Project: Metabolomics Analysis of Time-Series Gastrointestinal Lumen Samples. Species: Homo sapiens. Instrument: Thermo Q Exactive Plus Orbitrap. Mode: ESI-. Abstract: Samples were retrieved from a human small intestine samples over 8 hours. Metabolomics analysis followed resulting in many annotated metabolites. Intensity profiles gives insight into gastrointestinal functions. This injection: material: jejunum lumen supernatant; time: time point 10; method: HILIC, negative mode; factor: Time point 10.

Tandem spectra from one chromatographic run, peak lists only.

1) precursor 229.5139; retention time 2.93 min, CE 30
79.9557|1000
142.0315|963
186.0215|422
114.0002|380
150.0543|255
180.0653|197
108.0440|154
96.0437|127
190.0376|114
80.9635|55
135.0438|50

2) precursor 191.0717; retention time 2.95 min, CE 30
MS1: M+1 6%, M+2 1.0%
191.0716|1000
117.0347|622
101.0399|64
71.0123|24

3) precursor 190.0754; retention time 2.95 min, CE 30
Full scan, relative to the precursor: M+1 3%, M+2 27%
190.0753|1000
116.0384|621
100.0435|61
71.0122|22

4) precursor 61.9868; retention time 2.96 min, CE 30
61.9867|1000

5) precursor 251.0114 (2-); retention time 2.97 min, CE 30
79.9557|1000
251.0113|675
211.0327|615
203.5204|178
422.0653|169
342.1108|134
211.5340|71
221.0917|64
421.0585|62

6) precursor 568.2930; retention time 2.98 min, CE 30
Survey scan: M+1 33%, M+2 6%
568.2928|1000
96.9584|227
508.2717|190
142.0687|12

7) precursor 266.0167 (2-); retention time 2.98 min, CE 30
79.9556|1000
266.0168|575
218.5265|437
230.9950|251
226.0385|235
201.5424|37
302.6840|32
96.9582|32

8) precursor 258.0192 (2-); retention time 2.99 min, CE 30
79.9557|1000
210.5288|788
258.0191|707
218.0404|351
435.0731|111
211.0300|103
436.0810|92
421.0579|64
356.1239|44
218.5428|40
407.0787|31
151.0387|30
96.9584|30

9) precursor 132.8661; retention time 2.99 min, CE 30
132.8661|1000
115.0018|34
71.0120|24
104.1146|15
94.0806|14

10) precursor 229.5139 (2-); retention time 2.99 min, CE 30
79.9557|1000
189.5353|973
142.0315|544
229.5141|273
186.0216|222
114.0002|154
150.0545|149
180.0655|134
190.0368|122
149.5569|102
379.0703|91
299.1148|88
96.0438|40
108.0437|36
135.0433|35

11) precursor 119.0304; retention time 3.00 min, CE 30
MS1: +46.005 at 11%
119.0306|1000
63.0042|305
101.9222|71
101.0199|64
71.0122|56

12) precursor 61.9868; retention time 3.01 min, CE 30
61.9867|1000
